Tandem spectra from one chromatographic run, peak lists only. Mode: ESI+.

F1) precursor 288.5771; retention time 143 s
DOMINANT:
110.0312	116.0287
MAJOR:
251.0618	223.0762	86.0648	178.0702
MINOR:
252.0636	111.0336
TRACE:
117.0319	224.0789	161.0522	138.0163	183.0849	83.0298	206.0569	211.0689	95.0251	179.0724

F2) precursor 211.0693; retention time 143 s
DOMINANT:
211.0693
MINOR:
154.0187	183.0835	86.0648	138.0780
TRACE:
98.0240	114.0505	155.0988	155.0245	184.0870	153.0109	194.0494	127.0415	87.0672	137.0204

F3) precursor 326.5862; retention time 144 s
DOMINANT:
244.0401
MAJOR:
185.0971	86.0640	169.0711
MINOR:
147.0221	213.0815	197.0558	227.0195	310.0998	130.0018	245.0421	84.0131
TRACE:
186.0993	191.0777	115.0432	211.0676	101.0332	214.0851

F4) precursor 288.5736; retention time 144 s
DOMINANT:
110.0301	116.0276
MAJOR:
251.0585	223.0737	178.0687	86.0638
MINOR:
252.0605	111.0324
TRACE:
117.0305	224.0745	161.0507	138.0147	83.0285	95.0252	183.0807	206.0532	179.0716	93.0098

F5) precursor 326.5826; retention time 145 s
DOMINANT:
244.0371
MAJOR:
185.0947	86.0631	147.0202	169.0692
MINOR:
213.0792	197.0544	310.0959	227.0170	129.9997	245.0397	84.0113
TRACE:
191.0745	186.0975	211.0645	115.0426	183.0808	101.0319

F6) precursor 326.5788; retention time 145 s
DOMINANT:
244.0345
MAJOR:
86.0617	185.0927	169.0674	116.0242	147.0190	213.0764
MINOR:
128.0565	129.9985	310.0926	197.0518	227.0167	245.0319	120.0333	209.0211	84.0102	198.0515	110.0273

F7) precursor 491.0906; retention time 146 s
DOMINANT:
229.0632
MAJOR:
136.0205
MINOR:
230.0659	235.0504
TRACE:
263.0344	344.0446

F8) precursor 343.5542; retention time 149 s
DOMINANT:
229.0556
MAJOR:
142.0359	214.0374	142.0600	169.0349	112.0367
MINOR:
186.0534	127.0304	156.0264	86.0579	120.0276	231.0349	155.0146	311.0489	197.0175	230.0598	227.0379	183.0697

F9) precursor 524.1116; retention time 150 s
DOMINANT:
312.0532	197.0408	169.0581
MAJOR:
310.0750	409.0990	116.0182	213.0649	185.0827
MINOR:
313.0552	86.0570	381.1180	198.0436	215.0438	524.1129	170.0606	425.0874	410.1017	311.0767

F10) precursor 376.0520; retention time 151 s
DOMINANT:
229.0501
MAJOR:
376.0522	120.0250
MINOR:
245.0168	217.0345	230.0524
TRACE:
86.0558	185.0824	246.0196	183.0651	213.0622

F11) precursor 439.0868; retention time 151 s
DOMINANT:
211.0455	439.0876	324.0775	183.0636
MAJOR:
86.0551	229.0477	326.0553	116.0155
MINOR:
325.0799	212.0471
TRACE:
98.0135	327.0571	125.9959	184.0671	213.0584	230.0506	296.0945	87.0587

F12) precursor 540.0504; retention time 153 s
DOMINANT:
215.0360	200.0434
MINOR:
228.0260	86.0542	216.0384	155.0437	183.0613	316.0358	211.0436	183.0247	141.0331	308.0506	201.0456	418.0416	409.0477	195.0190
TRACE:
537.0464	125.9948

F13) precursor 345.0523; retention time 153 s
DOMINANT:
110.0165	251.0274	229.0424	223.0461
MAJOR:
178.0462	116.0128	86.0533
MINOR:
252.0302	230.0448	165.9796	137.9975	111.0180	234.0084	224.0481	217.0417	183.0587
TRACE:
206.0289	179.0494

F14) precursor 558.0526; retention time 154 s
DOMINANT:
360.0135
MAJOR:
263.0088
MINOR:
361.0161
TRACE:
171.0638	264.0105	199.0445	362.0188	125.9914

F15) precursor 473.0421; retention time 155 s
DOMINANT:
229.0417
MINOR:
217.0264	245.0072	230.0436	376.0367	473.0419	120.0208
TRACE:
183.0581	86.0529	263.0111	218.0289

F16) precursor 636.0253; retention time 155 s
DOMINANT:
376.0009	260.9943	233.0134
MAJOR:
120.0207
MINOR:
377.0039	136.0076	116.0124	358.0351	233.0493	636.0258	278.9958	521.0179	261.9974	261.0292	493.0372	234.0162
TRACE:
86.0529	359.0378

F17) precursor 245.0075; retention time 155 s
DOMINANT:
245.0074
MAJOR:
120.0204
MINOR:
153.9961	98.0109
TRACE:
152.9896	121.0233	217.0251	154.9993	136.9988	172.0264	173.0299	148.0034	189.0444	147.0061	227.0027	197.0291	200.0105

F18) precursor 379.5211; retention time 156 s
DOMINANT:
118.0270	217.0264	344.0125	245.0076	143.0468	226.9902	102.0035	268.0345	171.0280
MAJOR:
120.0209	229.0045	199.0085	84.0019	326.0103
MINOR:
183.0208	169.0120	218.0281	244.0110

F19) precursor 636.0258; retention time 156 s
DOMINANT:
376.0018
MAJOR:
260.9941	233.0134	120.0201
MINOR:
377.0054	116.0126	136.0081	358.0358	86.0523	244.0079	278.9975	314.0160	521.0212	233.0516	245.0111	261.0275	229.0412	261.9979

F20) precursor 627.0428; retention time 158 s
DOMINANT:
627.0421	383.0409
MAJOR:
229.0421
MINOR:
155.0049	286.0354	217.0270	127.0239	384.0435	120.0205	245.0078
TRACE:
183.0597	230.0448	530.0385	399.0096	344.0122	229.9996	287.0363	337.0576

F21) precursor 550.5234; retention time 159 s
DOMINANT:
230.0009
MAJOR:
136.0082	155.0048
MINOR:
365.0398	235.0291	217.0276	183.0592	337.0586	231.0037	245.0081	212.9834	263.0099	127.0237	252.0106	120.0209
TRACE:
132.9947	366.0414	360.0145

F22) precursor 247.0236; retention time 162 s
DOMINANT:
120.0213	247.0229
MAJOR:
174.0410	219.0424
MINOR:
202.0231	121.0226	112.9746	145.9951	114.9976	220.0420	103.0012	245.0014	113.9827	100.0250
TRACE:
156.0078	144.0090	143.0215	133.9896

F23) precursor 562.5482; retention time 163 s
DOMINANT:
344.0146	171.0656
MAJOR:
226.9924	120.0216	199.0474	217.0280	342.0154	199.0112	118.0282	245.0091	455.0443	292.0239
MINOR:
345.0171	326.0133	195.0175	405.0171	229.0070	84.0024

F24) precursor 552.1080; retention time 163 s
DOMINANT:
552.1077	229.0435
MAJOR:
324.0707	211.0413	183.0602
MINOR:
86.0539	230.0459	342.0735	439.0768	325.0751	230.0016
TRACE:
184.0616	98.0105	212.0432	421.0758	343.0742	136.0083	440.0753

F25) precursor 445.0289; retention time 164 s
DOMINANT:
136.0090	235.0305	229.0438	383.0439
MAJOR:
399.0084	217.0284	245.0096	155.0058
MINOR:
263.0111	120.0216	384.0470	286.0372	127.0247	236.0327	400.0110	230.0466	137.0110	86.0541

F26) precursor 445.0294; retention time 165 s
DOMINANT:
136.0091	235.0303	383.0432	229.0431
MAJOR:
217.0284	245.0100	399.0089
MINOR:
155.0065	263.0103	286.0362	127.0241	120.0221	384.0474	86.0532	236.0338	400.0162	137.0110	118.9912

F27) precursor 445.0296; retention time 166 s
DOMINANT:
136.0092	229.0438	383.0441	235.0304
MAJOR:
399.0122	263.0123	217.0281
MINOR:
245.0100	155.0058	127.0248	286.0380	236.0336	384.0453	120.0225	86.0535	230.0495	400.0130	137.0108

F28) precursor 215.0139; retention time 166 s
DOMINANT:
215.0141
MAJOR:
121.0167
MINOR:
139.0173
TRACE:
144.9906	105.0208	198.9991	199.9943	183.9826	120.9871	195.9832	182.9762	107.0132	119.9851	130.0014	158.9887	173.0194	114.9997	125.9811

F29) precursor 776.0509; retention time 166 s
DOMINANT:
244.9960
MAJOR:
725.0705	583.0416	230.0013
MINOR:
197.0336	217.0280	120.0224	331.0018	169.0515	726.0704	245.9979	342.0154	626.0498	296.0536	707.0679	181.0096	584.0458	86.0534

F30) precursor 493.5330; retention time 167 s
DOMINANT:
116.0140
MAJOR:
136.0089	155.0072	235.0302	217.0285	365.0436
MINOR:
86.0532	120.0221	337.0616	263.0132	399.0112	480.0510	229.0442	183.0591	245.0092	244.0130	383.0427	279.0017

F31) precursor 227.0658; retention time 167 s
DOMINANT:
227.0662
MAJOR:
86.0536
MINOR:
199.0846	182.0654	114.0351	154.0835
TRACE:
200.0843	183.0015	87.0597	84.0390	200.1031	114.9990	180.0907	188.0266	201.1132	122.0230	155.0884	121.0182

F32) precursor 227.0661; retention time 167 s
DOMINANT:
227.0661
MAJOR:
86.0545
MINOR:
154.0836	199.0832	182.0678
TRACE:
98.0480	114.0385	141.9944	96.0345	87.0538	200.0841	181.0068	182.9989	126.0318	183.0658	151.0515	198.0165	80.0067

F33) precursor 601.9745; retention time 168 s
DOMINANT:
360.0191	217.0293	339.9695	116.0140	245.0098
MAJOR:
458.9857	486.9672	167.0006	120.0219
MINOR:
263.0123	361.0221	246.0148	218.0308	459.9895	340.9702	601.9761	256.9721	183.0609

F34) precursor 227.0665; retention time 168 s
DOMINANT:
227.0667
MAJOR:
86.0535
MINOR:
182.0663	199.0851	114.0359	154.0856
TRACE:
182.9982	183.0686	98.0483	181.0006	166.0101	113.0705	157.0275	79.0166	155.0867	83.0319	112.0593	88.0603

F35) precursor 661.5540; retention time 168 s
DOMINANT:
244.9959	192.0204	658.0760
MAJOR:
659.0784	220.0010	333.0337	229.0444	86.0541	150.0293	244.0136
MINOR:
230.0020	326.0478	543.0725	211.0413	116.0138	245.9984	183.0593	496.0760

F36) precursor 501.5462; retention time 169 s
DOMINANT:
229.0444	136.0097	185.0755	383.0448
MAJOR:
86.0539	213.0567	217.0290	399.0123	120.0224	245.0112	155.0068	286.0380
MINOR:
127.0254	230.0477	384.0490	376.0432	407.9957	183.0614

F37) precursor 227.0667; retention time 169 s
DOMINANT:
227.0671
MAJOR:
86.0545
MINOR:
199.0871	114.0355	182.0679	154.0825
TRACE:
171.0396	87.0578	169.9689	112.0057	126.0263	125.0086	122.0105	181.9978	98.0144	98.0480	178.0222	180.9977

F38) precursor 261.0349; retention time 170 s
DOMINANT:
120.0227	261.0355
MAJOR:
86.0547	233.0534
MINOR:
188.0533	121.0226	216.0356	234.0574	112.9805	220.0009
TRACE:
189.0534	105.0197	136.0095	132.0159	114.0347	197.9804	113.9854	142.9977

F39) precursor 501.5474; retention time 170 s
DOMINANT:
229.0451	185.0758	383.0458	136.0099
MAJOR:
213.0580	86.0547	399.0132	155.0055	217.0286
MINOR:
245.0112	120.0231	230.0479	286.0381	127.0244	384.0502	376.0450	407.9948	188.0521

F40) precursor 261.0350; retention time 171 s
DOMINANT:
120.0225	261.0330
MAJOR:
233.0589	86.0534	103.0074	188.0496	105.0176
MINOR:
112.9787	205.9900	189.0532	91.0095	188.0726	192.0066	243.0352	217.0375	84.9953	155.0063	213.0377

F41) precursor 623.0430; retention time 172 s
DOMINANT:
229.0451
MAJOR:
606.0252
MINOR:
212.0020	281.0159	395.0045	230.0471	440.0410	308.9975	607.0303	120.0223
TRACE:
156.0269	86.0544	167.0019	396.0065	230.0055	217.0294	447.0112	344.0179

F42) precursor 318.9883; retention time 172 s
DOMINANT:
273.0032	177.9759
MAJOR:
318.9866	205.9573
MINOR:
274.0057	204.9748	178.9788	131.9915	159.9737	186.9697
TRACE:
144.9806	187.9584	206.9679	301.0150	84.0416	254.9955	120.0238	143.9854

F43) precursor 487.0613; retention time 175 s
DOMINANT:
215.0377
MAJOR:
188.0544	487.0615	132.0178	273.0292	374.0312
MINOR:
229.0254	245.0486	375.0316	216.0388	120.0224	105.0179	274.0328	130.0022	441.0796	189.0545
TRACE:
146.0250	129.0077

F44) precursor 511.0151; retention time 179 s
DOMINANT:
254.9928	227.0111
MAJOR:
282.9745	130.0031
MINOR:
229.0467	255.9961	228.0136	283.9780	379.9817
TRACE:
131.0064	230.0480

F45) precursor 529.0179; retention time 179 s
DOMINANT:
254.9928	227.0112	282.9747
MAJOR:
130.0029	229.0469
MINOR:
255.9956	379.9814	228.0140	283.9777
TRACE:
131.0068	380.9839	157.9858	230.0498	209.0096	256.9956

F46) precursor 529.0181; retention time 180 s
DOMINANT:
254.9934	227.0111	282.9746	130.0031
MAJOR:
229.0475
MINOR:
379.9836	228.0135	255.9967	283.9783
TRACE:
157.9860	230.0493	131.0063	380.9873	134.0318	209.0087	502.0647

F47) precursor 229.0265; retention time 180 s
DOMINANT:
229.0260	148.0056
MAJOR:
107.9927
MINOR:
149.0086
TRACE:
181.0121	138.0112	211.0160	108.9954	122.0398	212.0325

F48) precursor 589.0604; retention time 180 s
DOMINANT:
326.0554
MAJOR:
236.0291	264.0112	183.9899	229.0474	150.9791
MINOR:
219.0103	327.0584	162.9733	346.9764	244.9982	318.9953	237.0248
TRACE:
151.9632	230.0059	133.9607	86.0547	132.9763

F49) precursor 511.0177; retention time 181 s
DOMINANT:
254.9933	227.0118	130.0038
MAJOR:
282.9751
MINOR:
229.0476	228.0163	379.9827	255.9945	131.0070	86.0537	244.9975	283.9806
TRACE:
183.0625	157.9837	229.0185	267.9468	252.9795	334.9951

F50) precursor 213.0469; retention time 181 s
DOMINANT:
213.0479
TRACE:
184.9830	86.0547	185.0202	151.9900	186.0141	210.9904	87.0574	112.9834	86.0213	152.9292	181.0070	139.9838	194.9997	100.0328	185.0569	84.9201	120.9707

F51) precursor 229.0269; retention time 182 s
DOMINANT:
229.0255
MAJOR:
148.0075	107.9928	93.9810
MINOR:
211.0062	181.0140	211.0270	138.0114	162.0120	187.0362	125.0108	167.9983	99.0435	141.0058	212.0282	137.0141	156.0103	165.0564

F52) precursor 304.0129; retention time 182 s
DOMINANT:
229.9741	286.0109
MAJOR:
304.0138	188.0562
MINOR:
234.0390	170.9871	287.0143	230.9766	258.0276	192.0129	129.0092	119.0152	105.0201
TRACE:
186.0025	183.9912	132.0197	118.0176	156.0082

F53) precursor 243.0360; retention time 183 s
DOMINANT:
243.0370
MINOR:
225.0323	121.0188	122.0245	134.0204	152.0240
TRACE:
213.0414	123.0336	197.0150	154.0018	133.0159	91.0090	226.0367	209.0103	109.0263	171.0109	201.9941	214.0457

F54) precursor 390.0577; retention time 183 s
DOMINANT:
277.0259	188.0556	390.0573
MAJOR:
132.0188	273.0331	120.0243	245.0513
MINOR:
278.0285	189.0589	130.0044	231.0427	274.0366	159.0297
TRACE:
105.0199	86.0553	133.0208	117.0121	118.0090

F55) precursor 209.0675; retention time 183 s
DOMINANT:
209.0677
MAJOR:
153.0306	191.0674
MINOR:
115.0559	135.0294	179.0702	123.0319	122.0277
TRACE:
134.0195	192.0674	86.0551	133.0091	206.9898	166.0351	173.0706	182.0198	194.0482	121.0169

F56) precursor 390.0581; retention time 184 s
DOMINANT:
277.0265	188.0560	390.0583
MAJOR:
132.0189	273.0334	120.0244
MINOR:
245.0511	189.0588	278.0287	86.0552	130.0036	105.0208	231.0430
TRACE:
274.0346	133.0223	117.0023	114.9995	159.0285

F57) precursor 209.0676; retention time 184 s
DOMINANT:
209.0671
MAJOR:
153.0310	115.0591
MINOR:
191.0672	173.0759	122.0262	153.9823	121.0232
TRACE:
135.0291	134.0194	154.0055	163.0516	179.0643	194.0519	102.9221	155.0784	192.0677	107.0218

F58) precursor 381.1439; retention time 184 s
DOMINANT:
191.0749	115.0583
MAJOR:
239.0661	211.0835	173.0754	98.0496
MINOR:
378.9878	146.0319	225.0938	116.0164	267.0078	166.9967	274.0365	118.0094	227.0025	280.0108	319.0590	126.0307

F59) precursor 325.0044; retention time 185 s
DOMINANT:
178.0030
MAJOR:
120.0241	132.0187
MINOR:
325.0025	116.0148	276.0379	130.0039	192.9823	179.0106	241.9711	86.0552	121.0264
TRACE:
323.0090	103.0056	277.0575	107.9933	244.0182	266.0490

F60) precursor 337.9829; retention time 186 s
DOMINANT:
319.9811
MAJOR:
320.9832	273.9991	268.0090	326.9954
MINOR:
337.9800	304.9629	130.0046	213.9603	259.9832	116.0164	222.0259	291.9946	171.9941	259.9466	170.9850	127.9910	120.0226

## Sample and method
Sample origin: Escherichia coli
Instrument: maXis 4G
Sample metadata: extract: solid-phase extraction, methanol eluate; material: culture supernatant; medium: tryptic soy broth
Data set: AMG Bloom Attack
